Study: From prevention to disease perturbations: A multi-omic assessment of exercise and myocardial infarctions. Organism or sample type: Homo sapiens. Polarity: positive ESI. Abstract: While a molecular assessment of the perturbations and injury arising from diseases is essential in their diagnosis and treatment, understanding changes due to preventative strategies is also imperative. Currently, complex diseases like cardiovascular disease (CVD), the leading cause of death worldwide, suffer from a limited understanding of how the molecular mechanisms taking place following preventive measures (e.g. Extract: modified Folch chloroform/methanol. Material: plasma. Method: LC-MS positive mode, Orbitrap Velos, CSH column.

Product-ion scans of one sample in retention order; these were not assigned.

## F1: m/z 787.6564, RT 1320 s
strong (>30%): 183.9950
medium (5-30%): 769.5784 185.0508 186.0243

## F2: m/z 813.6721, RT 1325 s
strong (>30%): 184.0507 795.6293
medium (5-30%): 185.0168 186.0974

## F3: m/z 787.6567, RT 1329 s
strong (>30%): 184.0448
medium (5-30%): 185.0379 769.6703 186.0176

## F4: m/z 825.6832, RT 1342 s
strong (>30%): 184.0877
medium (5-30%): 807.7001 765.6216 766.5986

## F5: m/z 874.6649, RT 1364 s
strong (>30%): 814.6693 815.6389 184.0610
medium (5-30%): 526.3336 813.6703
weak (<5%): 690.6523 588.4677

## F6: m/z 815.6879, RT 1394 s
strong (>30%): 184.0180
medium (5-30%): 797.7416 185.0592 796.6971 186.1472

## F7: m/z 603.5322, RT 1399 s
strong (>30%): 584.5786 265.2320 236.2276 319.2278 341.3013 585.5469 603.5302 263.2094 339.2777 529.4695
medium (5-30%): 247.2049 245.2085 264.2598 572.6033

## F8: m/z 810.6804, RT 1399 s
strong (>30%): 627.5866 184.0731 751.5799
medium (5-30%): 146.9816 626.5826 185.0769
weak (<5%): 587.5945

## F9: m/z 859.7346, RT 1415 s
strong (>30%): 184.0731
medium (5-30%): 385.2732 386.2758
weak (<5%): 474.3689 475.3726 124.9991 621.3708

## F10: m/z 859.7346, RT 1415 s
strong (>30%): 475.3781 474.3824 841.7295
medium (5-30%): 184.1183 823.7770 386.3715 385.2652 621.4108 829.7842 676.6707 800.6287 824.8187 842.7995 413.3292

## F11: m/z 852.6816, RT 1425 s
strong (>30%): 184.0419 852.6774
medium (5-30%): 792.6013 793.6113
weak (<5%): 566.4196

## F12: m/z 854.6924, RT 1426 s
strong (>30%): 183.9784
medium (5-30%): 794.5652 185.0054 795.5807

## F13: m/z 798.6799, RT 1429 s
strong (>30%): 184.0732
medium (5-30%): 185.0767
weak (<5%): 615.6270 124.9994 264.2677

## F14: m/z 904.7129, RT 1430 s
strong (>30%): 184.0451
medium (5-30%): 844.7560 844.0771 845.7250 618.4507
weak (<5%): 869.7727 886.7172 887.7537 721.7664

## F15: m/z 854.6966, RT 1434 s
strong (>30%): 184.0419
medium (5-30%): 794.5928 795.6361
weak (<5%): 592.4652

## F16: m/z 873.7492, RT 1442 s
strong (>30%): 635.4509 855.7629 690.5140 838.6802 837.6838 814.6188
medium (5-30%): 634.6104 815.6298 856.5900 854.7734 782.0612 576.3723 850.9062 853.7228

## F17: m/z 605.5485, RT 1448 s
strong (>30%): 265.2193 586.5826 264.2386 341.3165 587.5754 267.2706
medium (5-30%): 247.2174 321.2352 574.5841 531.5409 282.2416 249.2466 135.0867 151.1382

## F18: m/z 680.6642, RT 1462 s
strong (>30%): 662.5765 680.6545
medium (5-30%): 604.7011 622.5710 663.5901 383.2950 644.5646 422.3834 381.3595 624.3882
weak (<5%): 645.6520 603.6193 575.5649 407.4438

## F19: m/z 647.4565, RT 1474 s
strong (>30%): 647.4581
medium (5-30%): 441.2918
weak (<5%): 347.1772 591.3959 442.2946 385.2293 403.2395 189.1639 147.1169 291.1142 592.3988

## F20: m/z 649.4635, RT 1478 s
strong (>30%): 442.2979 441.4033 592.4052
medium (5-30%): 443.2284 593.3746 386.2501 385.2700 348.2268 347.1836
weak (<5%): 591.4272

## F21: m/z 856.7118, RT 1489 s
strong (>30%): 183.9850 599.4546
medium (5-30%): 837.6989 600.4421 838.7138 601.4883 573.4484 574.5083 602.5246 598.5579 796.6021
weak (<5%): 597.4676 575.4561 839.6110

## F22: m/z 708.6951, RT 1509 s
strong (>30%): 650.6247 632.7655
medium (5-30%): 411.4408 690.5734 691.6132 409.4286
weak (<5%): 672.8993 663.5406 652.3326 435.4781 673.5486 603.6555

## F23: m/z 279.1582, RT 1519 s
strong (>30%): 149.0232

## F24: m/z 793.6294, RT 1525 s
strong (>30%): 793.6375 513.3806 621.4793
medium (5-30%): 511.4237 515.3596 623.4808 491.4015
weak (<5%): 599.4854 593.4487 539.4055 489.4232 514.0862 493.4355

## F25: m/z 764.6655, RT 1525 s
strong (>30%): 747.6339 467.3825 466.3696 490.3834 468.4025 491.3851
medium (5-30%): 729.6067 746.6197 469.3668 465.3416 575.4937 577.4783 603.5016 574.4446

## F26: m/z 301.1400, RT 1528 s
strong (>30%): 245.0214 283.1531 255.1247 171.0072
medium (5-30%): 133.1096 231.2413 256.0700 203.0104 135.1084 178.0761 188.9866 106.0670 160.1148 240.2866

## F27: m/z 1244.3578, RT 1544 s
strong (>30%): 1226.8657 1227.8562
medium (5-30%): 1236.2528 1212.8145 1185.1759 798.5652 896.6437 1209.6897 951.0429
weak (<5%): 1120.0699 1217.7976 692.6010 1042.0892 1214.8220

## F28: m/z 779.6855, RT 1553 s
strong (>30%): 744.5905 762.6879
medium (5-30%): 761.7048 577.5492 578.5329 576.4235 499.4608 497.3691 481.5396 506.4203 655.5935 480.4763 505.4738 607.5004

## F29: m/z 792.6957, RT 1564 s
strong (>30%): 775.7473 495.5107 757.7242 496.4799
medium (5-30%): 494.4850 493.4598 497.4851 575.5275 603.5887 492.4615 519.4666 547.4963 518.4819 577.5482

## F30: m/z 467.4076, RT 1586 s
strong (>30%): 155.0961 239.1974 467.4045 211.1582 183.1646 109.0777
medium (5-30%): 137.1015 123.0938 221.1718 111.1359 151.1014 165.1512 125.1149
weak (<5%): 81.0849

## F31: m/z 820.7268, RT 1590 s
strong (>30%): 522.4438 803.7070 521.4857 802.7547 602.5699 520.5056 523.4283 603.5240 574.5016
medium (5-30%): 575.4879 548.4927 519.4811 547.4952 601.5886

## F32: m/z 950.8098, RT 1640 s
strong (>30%): 933.7560 651.5381
medium (5-30%): 601.5052 604.4968 653.5083 603.5416 933.0762 605.4858 677.4838 575.4306 915.7411
weak (<5%): 628.5375 629.5054 648.4797

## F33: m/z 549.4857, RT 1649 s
strong (>30%): 265.2576 549.4920 211.1943 237.2385
medium (5-30%): 239.2386 247.2502 285.2156 135.1147 123.1092 321.3041 219.2147 149.1205 137.1181 121.0984

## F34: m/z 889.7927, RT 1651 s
strong (>30%): 872.8617 871.7433
medium (5-30%): 590.5243 549.4698 567.3987 623.6481 447.3881 591.4525 531.5345 604.0280 561.5464 578.5897 313.2771 592.4432

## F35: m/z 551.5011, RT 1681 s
strong (>30%): 239.2226 551.5092
medium (5-30%): 123.1046 221.1959 137.1359 151.1094 211.1750 165.1104
weak (<5%): 125.0903 267.2694

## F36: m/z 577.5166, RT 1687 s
strong (>30%): 265.2402 577.5136 239.1840 313.2585
medium (5-30%): 247.2298 321.2849 135.1252 503.4829 149.1227 320.2432 137.1220 165.1498 123.0937 151.1118

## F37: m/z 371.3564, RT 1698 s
strong (>30%): 244.2049 260.2514 288.2453 258.2371 243.2255 274.2476 216.1869 161.1568 204.1804 135.1577 234.2221 230.2026 162.1572 259.2363

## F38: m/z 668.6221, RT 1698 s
strong (>30%): 370.3242 371.3326 369.3346
medium (5-30%): 651.7757 650.7211

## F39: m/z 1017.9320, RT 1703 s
strong (>30%): 369.3368 649.5887
medium (5-30%): 647.5871 737.7709 493.4382 565.4565
weak (<5%): 729.6433

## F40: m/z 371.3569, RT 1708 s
strong (>30%): 244.1791 260.2079 258.1822 288.2348 274.2162 243.1176 216.1745 234.1862 204.1777 135.0843 162.1415 161.1417 230.1848 259.2456

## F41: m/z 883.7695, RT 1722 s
strong (>30%): 883.7657 599.4912 601.4686 627.4850
medium (5-30%): 600.4527 579.4990 577.4840 605.5284
weak (<5%): 626.5959 602.3503

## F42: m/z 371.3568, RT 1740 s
strong (>30%): 244.2286 260.2677 288.2787 258.2686 274.2663 243.2745 216.2182 204.2568 230.2530
medium (5-30%): 203.2487 215.2053 259.2670 257.2834 220.2663

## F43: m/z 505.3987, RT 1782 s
strong (>30%): 496.9573 487.4150 447.1403
medium (5-30%): 445.1527 488.4102 486.4203 446.0750 419.8999 386.8363 377.1752 393.1459 253.0680 469.4046 387.6728

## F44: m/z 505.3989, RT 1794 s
strong (>30%): 497.0447 487.3463
medium (5-30%): 488.2581 447.2764 431.2809 252.9965 445.4990 469.2040 493.4128 486.5305 311.3118 377.1423 387.2427 447.9634

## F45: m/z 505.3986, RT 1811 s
strong (>30%): 496.7545 487.5015 497.4561
medium (5-30%): 253.0205 447.2026 386.9003 445.2266 329.3302 192.9638 417.3887 486.3143 469.2217 488.4164 446.1182

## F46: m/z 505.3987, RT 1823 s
strong (>30%): 496.9126 487.4926 445.2343 486.8683
medium (5-30%): 447.1945 446.4696 421.0564 253.0189 386.7292 469.1243 388.7959 447.8586 329.2300 429.2284

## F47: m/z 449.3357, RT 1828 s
strong (>30%): 290.1486 291.1296 141.0638 449.3421 142.1805 289.1770 308.2337 309.1814
medium (5-30%): 99.1126 391.0790 431.4343 389.2757 393.0784 364.0194

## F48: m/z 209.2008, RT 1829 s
strong (>30%): 149.0343 191.0220 167.0630
medium (5-30%): 182.2280 139.1613
weak (<5%): 166.1561

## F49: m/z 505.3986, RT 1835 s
strong (>30%): 497.0220 487.2309 445.0854 447.0229
medium (5-30%): 389.0126 469.3679 420.9353 386.8826 445.8495 420.1705 253.0496 447.9029 429.0090 362.2714

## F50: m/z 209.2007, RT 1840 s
strong (>30%): 149.0415 191.0030 167.0221
medium (5-30%): 182.1965 139.1751

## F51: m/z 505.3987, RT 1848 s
strong (>30%): 496.9819 487.4654 447.0469
medium (5-30%): 488.3597 445.3865 386.7124 253.0705 420.9601 417.1571 446.1530 420.0701 460.5538 385.1184 461.3513

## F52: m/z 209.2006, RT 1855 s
strong (>30%): 149.0234 191.0034 167.0072
medium (5-30%): 139.0799

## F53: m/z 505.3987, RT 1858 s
strong (>30%): 496.8045 487.3442 445.1533 447.1727
medium (5-30%): 469.1898 417.3705 497.4869 447.9828 253.0406 424.1070 486.6619 383.3463 420.7619 266.2685

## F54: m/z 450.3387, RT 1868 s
strong (>30%): 432.1375 391.3411 433.2867 390.1461
medium (5-30%): 292.2103 365.1073 394.1573 387.0008 308.2008 291.2758 375.0572 293.9944 141.1070 221.2549

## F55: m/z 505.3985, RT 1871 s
strong (>30%): 487.3732 496.9980 488.3746 445.1672
medium (5-30%): 447.2259 253.0197 361.3339 329.2672 371.0430 447.9459 496.2711 429.0285 402.1637 462.1373

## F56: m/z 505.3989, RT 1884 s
strong (>30%): 496.8403 487.3395 447.0092 497.4707 445.1595
medium (5-30%): 488.2806 486.6890 469.3255 420.1509 252.9153 429.0525 444.1336 420.8382 448.0612

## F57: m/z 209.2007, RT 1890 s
strong (>30%): 148.9841 191.0006 166.9788
medium (5-30%): 139.0748 182.1634 100.1173
weak (<5%): 166.1208 153.1490

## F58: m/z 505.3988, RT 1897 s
strong (>30%): 496.9113 487.3219 447.0303
medium (5-30%): 445.1521 445.9381 253.0857 329.2416 488.2606 470.0032 429.3706 388.9769 420.9992 419.7200 468.8105

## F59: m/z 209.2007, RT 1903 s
strong (>30%): 148.9914 190.9831 167.0291
medium (5-30%): 182.1631 139.0738 100.1010
weak (<5%): 166.1353 153.0925

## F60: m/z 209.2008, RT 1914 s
strong (>30%): 149.0308 191.0204 166.9979
medium (5-30%): 182.2101 139.1455 100.1240

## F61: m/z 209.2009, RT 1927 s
strong (>30%): 148.9960 191.0143 167.0327
medium (5-30%): 139.0854

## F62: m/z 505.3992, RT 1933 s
strong (>30%): 497.0359 487.2258
medium (5-30%): 488.3752 447.4460 445.3453 387.1827 446.6703 444.6789 419.9359 253.0320 469.3849 477.2956 268.9294 463.0180

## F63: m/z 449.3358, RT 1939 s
strong (>30%): 291.1805 141.0988 142.1170 290.0903 449.3318 85.1056 309.1698 308.2392 393.1275 289.2143 431.2767
medium (5-30%): 390.8130 143.0830 293.0638

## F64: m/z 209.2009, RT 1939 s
strong (>30%): 148.9981 191.0035 166.9975
medium (5-30%): 139.1776 182.1916
weak (<5%): 100.1038 153.1982 166.1635

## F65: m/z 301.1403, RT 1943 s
strong (>30%): 245.1952 240.1448
medium (5-30%): 273.2029 196.2083 217.2709 284.1265 282.1569
weak (<5%): 114.1410 206.9886 151.1133 185.1729 227.0059

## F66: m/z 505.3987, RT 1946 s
strong (>30%): 497.0465 487.2610
medium (5-30%): 446.6707 444.9237 447.3152 252.9517 419.8966 389.0670 420.7707 488.3331 329.2583 387.0435 461.4056 460.6824

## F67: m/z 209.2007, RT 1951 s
strong (>30%): 149.0528 191.0862 166.9698
medium (5-30%): 139.1169 182.1636

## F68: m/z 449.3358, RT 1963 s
strong (>30%): 291.1851 290.1919 141.0669 142.1094 449.3297 289.1501 308.1469 393.0965
medium (5-30%): 431.3706 85.0853 309.1610 99.1259 143.1397 390.8687

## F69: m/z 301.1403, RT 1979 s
strong (>30%): 301.1437
medium (5-30%): 245.0847
weak (<5%): 171.1726 155.1443 283.1992 242.8596 221.1750 216.1355 189.1710 137.1700 272.1362 163.0613 240.0605 168.2026

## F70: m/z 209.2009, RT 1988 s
strong (>30%): 149.0311 191.0164 166.9716
medium (5-30%): 182.1976 139.1244 100.1186

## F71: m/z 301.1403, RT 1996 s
strong (>30%): 245.1959
medium (5-30%): 171.0016 209.1884 189.0141 122.0991 240.2696 283.0641 284.3285 182.1610 241.1015 169.0237 260.2172 184.9494 255.1543

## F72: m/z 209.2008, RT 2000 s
strong (>30%): 149.0068 191.0428 167.0495
medium (5-30%): 182.1978 139.1140 100.1344

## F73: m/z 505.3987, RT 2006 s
strong (>30%): 487.4432 496.7557 447.1497 445.2876 497.4366 252.9795
medium (5-30%): 488.5739 386.9586 419.9923 379.1353 385.1631 373.2360 463.1863 446.2441

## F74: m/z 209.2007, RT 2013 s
strong (>30%): 149.0069 191.0380 166.9634
medium (5-30%): 182.2027 139.0900 190.1579 100.1242
weak (<5%): 153.0688

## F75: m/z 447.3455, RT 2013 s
strong (>30%): 290.1147 141.0693 289.1085 142.0950 85.0776 308.2007 99.0783
medium (5-30%): 307.1660 391.9897 100.0743 292.0104 86.0978 148.9732 430.2588

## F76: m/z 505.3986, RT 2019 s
strong (>30%): 497.0403
medium (5-30%): 445.2048 487.3903 447.2490 446.4289 469.2579 488.1441 420.9921 429.4632 387.0947 419.9757 486.4032 447.9064 253.0411

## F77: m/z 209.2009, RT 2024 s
strong (>30%): 149.0525 190.9973 167.0137
medium (5-30%): 139.1332 182.1939 100.1212 153.1942

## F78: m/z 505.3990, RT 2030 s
strong (>30%): 496.9611 487.3773 447.0995 429.1392
medium (5-30%): 469.3514 445.0515 386.7103 488.3091 329.2427 448.0247 420.1953 462.2630 253.0490 445.7419

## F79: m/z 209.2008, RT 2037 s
strong (>30%): 149.0297 191.0712 166.9500
medium (5-30%): 182.2114 139.0944
weak (<5%): 153.1113

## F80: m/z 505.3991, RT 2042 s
strong (>30%): 496.7271 487.4253 447.2636 445.1696 497.4174 446.5040
medium (5-30%): 488.2846 387.7026 386.8149 486.3615 389.0047 461.0672 252.9335 469.1165
